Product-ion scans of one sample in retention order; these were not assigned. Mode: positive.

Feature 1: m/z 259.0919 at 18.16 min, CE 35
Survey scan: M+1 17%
129.943=1000

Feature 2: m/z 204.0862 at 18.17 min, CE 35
167.962=1000
59.957=885
186.006=884
114.000=686
144.948=648
125.976=523
137.975=349
187.008=299
156.017=271
143.917=235
95.963=190
162.117=174
158.030=164
162.923=127

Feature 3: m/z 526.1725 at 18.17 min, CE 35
397.028=1000
363.889=450
508.173=225
277.046=182
349.351=150
392.115=109
365.201=102
182.178=88
336.906=77
350.206=76
183.842=75
230.911=62
307.168=54
336.131=53

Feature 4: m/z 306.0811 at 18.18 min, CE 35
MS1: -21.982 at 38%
130.064=1000
288.220=115
144.005=60
176.969=50

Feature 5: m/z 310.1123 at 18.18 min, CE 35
291.885=1000
129.963=381
293.073=276
180.864=188
164.003=45
117.987=42

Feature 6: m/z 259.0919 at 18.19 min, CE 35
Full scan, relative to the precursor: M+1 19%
129.899=1000

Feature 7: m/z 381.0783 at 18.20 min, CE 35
362.955=1000
200.871=992
219.091=638
319.014=514
345.134=237
291.061=210
251.316=176
232.961=137
243.211=82
350.663=65
234.007=63
371.421=59
352.700=59
334.997=55

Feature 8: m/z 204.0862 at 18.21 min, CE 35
168.105=1000
59.934=954
145.011=913
186.049=883
113.984=768
126.016=634
187.022=359
138.039=283
156.024=226
95.855=205
143.834=192
158.034=185
163.003=149
84.019=134

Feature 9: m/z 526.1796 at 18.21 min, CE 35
397.027=1000
364.130=244
336.975=208
303.947=176
182.940=147
365.238=145
391.805=116
428.092=115
461.394=92
422.009=82
380.087=65
347.015=58
277.198=58
349.132=53

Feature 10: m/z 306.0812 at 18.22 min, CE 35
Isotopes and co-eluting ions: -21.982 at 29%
129.948=1000
288.085=103
144.089=61

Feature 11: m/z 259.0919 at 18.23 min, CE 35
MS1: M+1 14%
129.893=1000

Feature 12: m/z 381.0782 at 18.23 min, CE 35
362.893=1000
219.038=861
200.919=725
318.893=687
251.158=353
251.909=146
274.839=141
363.983=111
335.263=95
265.085=93
290.904=86
232.982=75
290.303=71
344.765=71

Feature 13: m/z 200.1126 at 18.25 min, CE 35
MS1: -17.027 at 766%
181.961=1000
183.007=275
172.021=194
153.988=192
159.007=157
164.013=113
125.890=100
130.030=86
121.980=86
136.122=74
156.172=71
170.052=65
98.049=53
164.963=50

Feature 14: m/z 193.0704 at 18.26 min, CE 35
146.942=1000
156.954=666
146.177=306
174.841=274
164.964=191
128.980=78
162.944=45
138.920=42

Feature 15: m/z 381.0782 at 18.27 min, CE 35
363.057=1000
218.985=658
200.845=346
319.045=279
251.114=205
274.986=139
252.123=126
344.859=111
335.007=68
291.056=54
320.685=52
361.311=47
351.179=47
292.959=45

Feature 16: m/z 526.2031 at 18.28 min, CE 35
397.098=1000
336.786=203
303.983=197
363.800=166
244.007=149
164.948=125
428.179=102
314.057=100
306.749=82
167.111=80
346.108=72
467.176=72
410.217=68
479.971=57

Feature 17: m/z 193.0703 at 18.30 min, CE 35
146.969=1000
156.950=623
174.897=226
128.958=96
139.012=44

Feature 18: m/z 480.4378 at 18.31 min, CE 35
351.060=1000
182.049=558
462.144=93
345.783=87
318.125=64
332.905=44
434.009=41

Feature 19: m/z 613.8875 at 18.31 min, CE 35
198.168=1000
409.112=942
355.293=853
383.190=657
579.788=605
597.279=597
358.022=458
421.116=457
451.311=368

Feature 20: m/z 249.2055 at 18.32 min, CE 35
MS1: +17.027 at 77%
173.035=1000
230.959=289
114.881=284
117.017=128
174.939=96
101.006=46

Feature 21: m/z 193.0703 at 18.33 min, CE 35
146.923=1000
156.940=694
146.179=291
174.966=272
128.916=71
163.054=41

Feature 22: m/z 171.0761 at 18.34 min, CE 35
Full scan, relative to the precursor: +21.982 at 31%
89.045=1000
138.973=685
152.964=640
125.083=264
71.955=216
110.865=131
142.974=121
123.056=67
78.986=42
82.979=42
126.971=42
109.043=42

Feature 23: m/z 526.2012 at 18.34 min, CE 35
397.085=1000
364.077=339
182.220=321
508.165=273
164.975=186
244.070=167
336.754=145
410.949=141
183.057=139
346.230=99
360.964=81
485.269=79
381.863=73
392.012=73

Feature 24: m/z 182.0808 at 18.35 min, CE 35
164.949=1000
135.957=241

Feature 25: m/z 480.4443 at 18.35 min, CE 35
182.013=1000
351.060=788
462.076=347
350.122=259
376.092=173
164.992=124
404.104=108
434.322=90
376.971=86
269.294=80
341.000=75
317.990=68
391.908=67
305.089=59

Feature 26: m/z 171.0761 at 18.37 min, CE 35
153.024=1000
89.021=911
138.954=664
143.027=346
124.963=195
129.093=151
155.943=135
111.081=131
126.006=82
126.995=74
140.913=58
141.881=54
80.907=46
153.933=43

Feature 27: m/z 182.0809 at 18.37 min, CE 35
164.939=1000
135.964=237

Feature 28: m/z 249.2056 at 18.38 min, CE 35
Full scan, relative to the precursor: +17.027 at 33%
173.068=1000
114.884=342
230.980=267
116.939=107
174.985=89
193.185=44
189.087=41

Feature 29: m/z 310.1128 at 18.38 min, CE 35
183.025=1000
270.923=651
293.929=122
164.956=111
129.942=90
294.942=53

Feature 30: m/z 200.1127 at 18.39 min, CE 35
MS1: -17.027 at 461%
181.949=1000
183.012=515
158.929=336
154.067=248
172.044=199
152.017=138
157.970=108
170.091=89
125.902=86
164.091=78
156.157=78
110.059=76
70.904=65
140.118=64

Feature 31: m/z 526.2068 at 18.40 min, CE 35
397.095=1000
181.981=467
505.722=287
363.980=259
350.037=228
183.023=141
304.112=140
508.094=135
482.140=126
392.145=99
378.977=96
395.907=90
399.776=77
167.092=63

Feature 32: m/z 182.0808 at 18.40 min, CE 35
164.927=1000
136.048=231

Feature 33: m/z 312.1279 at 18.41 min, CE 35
182.965=1000
271.064=220
164.971=91
294.078=81
130.034=71
295.176=51
146.907=49

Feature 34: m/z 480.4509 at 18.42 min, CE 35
182.021=1000
351.046=897
317.955=330
165.147=238
462.186=235
390.209=204
136.030=195
350.003=192
307.003=190
348.192=160
319.332=109
450.050=108
458.324=106
435.982=106

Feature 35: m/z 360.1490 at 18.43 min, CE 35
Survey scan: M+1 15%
324.925=1000
343.021=492
342.395=490
324.198=285
299.979=186
288.974=148
162.832=119
306.879=107
244.030=55
258.849=51
126.966=49
276.340=47
341.231=47
313.777=46

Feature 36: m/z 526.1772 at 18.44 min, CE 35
397.103=1000
182.151=729
363.994=334
304.131=229
350.030=170
244.038=151
406.097=116
198.252=107
337.111=91
467.958=91
465.766=88
277.218=84
362.203=80
373.942=67

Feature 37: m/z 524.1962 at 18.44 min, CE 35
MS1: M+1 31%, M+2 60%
182.051=1000
165.085=172
395.018=62

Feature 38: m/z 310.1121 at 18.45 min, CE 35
182.945=1000
270.919=310
164.975=104
130.051=91
294.081=89
146.942=72
295.029=61

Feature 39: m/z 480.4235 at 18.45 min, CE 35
182.101=1000
351.120=629
165.017=324
462.126=151
382.115=122
349.923=113
434.913=106
436.104=94
318.112=73
376.028=64
147.103=52
394.347=50
230.269=45
304.921=40

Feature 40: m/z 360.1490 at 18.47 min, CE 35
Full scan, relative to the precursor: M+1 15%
342.773=1000
324.966=698
324.306=471
299.962=254
288.822=189
306.810=145
198.163=64
316.084=62
341.388=58
258.929=53
311.951=43
268.075=42

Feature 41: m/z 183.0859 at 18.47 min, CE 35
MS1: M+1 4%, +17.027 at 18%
164.928=1000
147.026=507
165.964=279
141.976=138
129.054=100
137.012=78

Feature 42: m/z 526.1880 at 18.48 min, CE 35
397.011=1000
182.100=701
183.045=381
363.907=235
164.990=163
350.311=118
395.309=113
304.047=112
418.374=103
336.230=78
505.965=73
405.914=57
428.088=57
315.076=49

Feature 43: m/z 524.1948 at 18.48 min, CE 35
181.943=1000
164.916=188

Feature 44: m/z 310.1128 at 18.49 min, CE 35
181.975=1000
269.946=887
283.110=552
293.082=528
294.159=137
265.117=115
275.292=71
221.082=55
267.065=51

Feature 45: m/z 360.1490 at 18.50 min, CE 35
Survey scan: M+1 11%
324.713=1000
342.985=868
300.000=216
342.221=181
307.063=126
288.768=80
276.918=72
198.136=72
311.995=56
162.985=43

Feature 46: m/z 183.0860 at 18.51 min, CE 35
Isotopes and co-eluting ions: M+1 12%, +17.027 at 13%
164.925=1000
147.012=584
165.999=312
141.917=151
129.024=94
137.064=58

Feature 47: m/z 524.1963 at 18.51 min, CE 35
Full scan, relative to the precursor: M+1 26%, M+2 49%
181.954=1000
165.017=145

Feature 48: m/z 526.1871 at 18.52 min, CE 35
182.039=1000
397.020=695
350.118=346
182.854=323
336.789=293
363.984=239
464.409=204
508.106=164
478.317=106
304.101=97
391.847=95
427.664=65
418.233=57
166.058=53

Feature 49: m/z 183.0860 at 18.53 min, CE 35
164.937=1000
147.031=554
165.989=311
141.847=138
128.976=96
137.068=71

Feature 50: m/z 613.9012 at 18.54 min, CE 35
356.213=1000
595.125=683
351.699=546
585.601=525
570.436=384
431.025=379
495.605=337
519.976=337
432.195=333
392.029=286
484.555=196

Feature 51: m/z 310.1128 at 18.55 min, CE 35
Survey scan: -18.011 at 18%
182.085=1000
269.953=743
293.117=391
283.176=234
294.163=126
265.015=88
129.921=64
151.083=54

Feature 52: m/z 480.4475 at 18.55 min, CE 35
182.102=1000
350.964=375
165.016=209
462.159=140
448.869=96
346.050=77
365.257=64
415.411=63
318.062=58
430.963=56
319.139=54
303.939=52

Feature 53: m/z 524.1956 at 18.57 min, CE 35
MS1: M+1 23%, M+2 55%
182.104=1000
397.057=746
350.010=457
183.126=442
396.327=396
165.031=353
183.907=340
244.054=304
364.258=248
336.701=203
429.994=150
374.249=145
508.159=140
330.225=125

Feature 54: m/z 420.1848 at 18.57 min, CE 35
182.100=1000
165.064=154
135.967=61

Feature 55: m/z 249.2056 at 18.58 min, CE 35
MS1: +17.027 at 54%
172.925=1000
231.059=278
117.032=144
175.005=70
193.120=55
100.944=51
232.032=49

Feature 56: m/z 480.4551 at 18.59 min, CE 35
182.153=1000
164.977=288
351.108=132
462.088=107
136.052=81
183.160=77
318.089=49
146.826=42

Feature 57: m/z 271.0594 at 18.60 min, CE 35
152.904=1000
230.037=818
253.056=370
229.028=281
203.031=276
225.083=253
252.111=202
119.047=165
243.128=165
144.949=161
147.021=129
120.935=102
211.196=101
215.122=65

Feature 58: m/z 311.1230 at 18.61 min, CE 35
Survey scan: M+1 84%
182.116=1000
270.014=621
292.954=412
283.123=364
294.085=252
130.030=135
275.269=99
264.989=61
170.061=48
151.195=46
233.287=42

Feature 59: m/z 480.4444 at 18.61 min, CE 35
182.001=1000
351.067=316
462.085=117
165.055=98
433.842=90
318.146=78
382.120=77
419.934=51

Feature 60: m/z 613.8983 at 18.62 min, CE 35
568.027=1000
484.997=497
433.365=374
357.079=311
356.193=261
358.184=245
355.389=152
438.060=135

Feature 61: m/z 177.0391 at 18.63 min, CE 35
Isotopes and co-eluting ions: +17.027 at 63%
140.913=1000
129.017=73
94.947=49

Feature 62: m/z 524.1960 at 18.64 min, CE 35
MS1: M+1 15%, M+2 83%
182.035=1000
397.105=565
183.071=141
336.879=129
428.207=90
243.955=87
344.719=82
334.054=78
396.108=70
478.010=64
164.961=60
277.092=52
380.700=52
363.892=46

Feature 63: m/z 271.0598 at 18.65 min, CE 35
271.057=1000
152.925=357
230.043=348
203.153=168
253.094=167
228.993=131
251.917=84
225.121=69
145.104=49
243.130=45
120.877=31
119.101=31
210.999=29
215.140=25

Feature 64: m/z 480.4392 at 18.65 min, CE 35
182.118=1000
350.987=445
165.049=168
318.138=114
350.091=57
285.702=54
435.410=48
330.952=47
404.913=43
147.075=40

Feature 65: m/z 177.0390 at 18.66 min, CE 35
140.909=1000
129.023=68
94.965=54
158.896=43

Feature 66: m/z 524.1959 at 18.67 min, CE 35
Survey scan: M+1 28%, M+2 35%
182.049=1000
397.023=764
183.050=370
364.135=206
396.309=188
350.265=182
478.154=163
184.129=156
428.187=147
347.105=132
165.016=115
303.995=95
451.281=76
505.953=55

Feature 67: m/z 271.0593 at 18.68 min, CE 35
152.981=1000
229.995=963
229.143=316
203.032=290
253.043=252
252.203=203
225.101=125
145.007=121
243.179=113
185.106=100
153.888=95
118.904=80
210.894=75
177.171=69

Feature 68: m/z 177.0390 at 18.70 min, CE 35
140.912=1000
128.904=70
158.820=49
94.872=46

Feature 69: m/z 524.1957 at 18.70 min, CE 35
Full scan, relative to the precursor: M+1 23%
182.102=1000
397.074=625
183.206=495
363.926=198
165.131=144
427.791=119
349.719=103
344.985=101
505.873=95
461.161=83
507.566=81
467.206=81
350.419=80
508.281=80

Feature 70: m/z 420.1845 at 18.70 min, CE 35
181.996=1000
164.985=123
136.032=58

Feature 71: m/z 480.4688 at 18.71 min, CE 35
181.964=1000
164.992=222
351.181=94
463.128=67

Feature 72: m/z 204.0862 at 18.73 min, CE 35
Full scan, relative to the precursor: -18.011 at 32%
167.983=1000
186.011=719
144.916=585
114.003=482
126.020=352
187.037=212
155.992=202
163.039=193
144.094=158
84.955=148
138.000=138
162.087=123
157.937=120
95.961=109

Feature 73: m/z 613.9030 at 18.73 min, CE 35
438.088=1000
484.236=788
568.541=406
374.101=269
450.988=260
392.250=239
479.067=212
307.200=193
513.947=191
594.961=177
573.147=129
414.713=126
359.217=98
596.554=89

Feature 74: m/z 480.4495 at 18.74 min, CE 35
182.012=1000
351.005=314
164.970=181
462.282=107
147.055=103
350.203=69
317.909=52

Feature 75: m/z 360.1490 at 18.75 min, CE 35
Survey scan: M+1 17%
343.135=1000
326.057=819
343.995=508
325.227=443
199.088=324
315.071=271
273.117=210
166.946=124
281.129=122
296.364=122
298.929=121
313.013=100
276.917=86
211.206=81

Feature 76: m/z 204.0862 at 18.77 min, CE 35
59.959=1000
167.988=866
185.995=737
144.988=705
114.006=538
125.983=441
187.052=275
143.975=232
163.006=227
138.048=214
156.106=198
84.963=148
158.191=107
95.996=107

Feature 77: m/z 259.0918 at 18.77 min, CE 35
129.863=1000

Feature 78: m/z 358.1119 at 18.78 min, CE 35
340.137=1000
196.161=625
271.184=304
255.080=188
312.094=170
265.081=169
343.141=162
323.388=157
349.654=154
132.075=129
252.959=127
165.151=103
315.230=99
258.755=92

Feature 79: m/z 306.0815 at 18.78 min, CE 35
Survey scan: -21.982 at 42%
130.001=1000
287.985=143
176.990=80

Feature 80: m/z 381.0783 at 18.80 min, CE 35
363.008=1000
200.917=629
319.022=421
219.065=408
129.980=161
291.009=154
233.104=113
335.273=99
344.910=96
265.018=95
321.305=65
252.047=61
351.015=60
251.140=55

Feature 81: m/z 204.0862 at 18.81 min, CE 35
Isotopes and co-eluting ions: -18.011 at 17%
59.895=1000
168.035=911
186.052=812
145.066=769
113.974=498
125.912=409
143.972=243
186.990=213
138.016=208
84.882=182
156.044=180
163.019=171
95.895=117
158.009=83

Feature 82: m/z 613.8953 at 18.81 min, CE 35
431.973=1000
483.182=793
480.531=710
355.069=689
370.913=492
357.722=403
451.729=382
464.291=337
485.026=316
597.333=316
570.397=294
596.454=293

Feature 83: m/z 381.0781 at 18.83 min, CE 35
363.077=1000
201.011=572
319.068=453
218.998=341
344.833=272
251.125=204
291.124=167
232.905=122
362.319=101
275.007=87
246.938=85
130.063=76
337.161=74
365.074=74

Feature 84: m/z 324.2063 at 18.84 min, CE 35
268.173=1000

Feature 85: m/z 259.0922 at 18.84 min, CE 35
129.928=1000
241.016=46

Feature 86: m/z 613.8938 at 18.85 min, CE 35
414.163=1000
421.851=894
317.773=765
438.020=760
524.100=504
577.492=384
372.166=373
451.127=307

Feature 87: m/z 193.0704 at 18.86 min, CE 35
177.003=1000
175.953=273
147.977=114
179.100=79
146.946=79
163.154=72
166.080=68
134.952=63
158.048=54
152.010=50
133.074=45
173.034=44

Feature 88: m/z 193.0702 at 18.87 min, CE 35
147.054=1000
156.872=803
174.923=382
164.900=192
128.925=99
176.035=85
139.003=71
163.035=52
118.995=45

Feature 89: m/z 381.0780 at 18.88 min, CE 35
363.094=1000
319.080=601
290.955=569
218.936=555
201.020=459
362.348=199
285.188=162
335.214=154
336.937=142
129.963=139
344.797=111
249.057=95
347.254=88
275.096=72

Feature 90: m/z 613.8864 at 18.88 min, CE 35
597.462=1000
436.959=790
596.220=338
355.067=267
438.161=252
484.491=198

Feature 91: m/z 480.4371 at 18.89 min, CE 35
182.065=1000
164.999=230
351.005=66
462.250=56
147.053=54

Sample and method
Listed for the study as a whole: Petroselinum crispum, blank sample
MS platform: LTQ-FT (Thermo Fisher Scientific)
Sample: cultivar: Paramount; tissue: shoot; treatment: greenhouse grown; organism: Petroselinum crispum
Study: LC-MS analysis of parsley
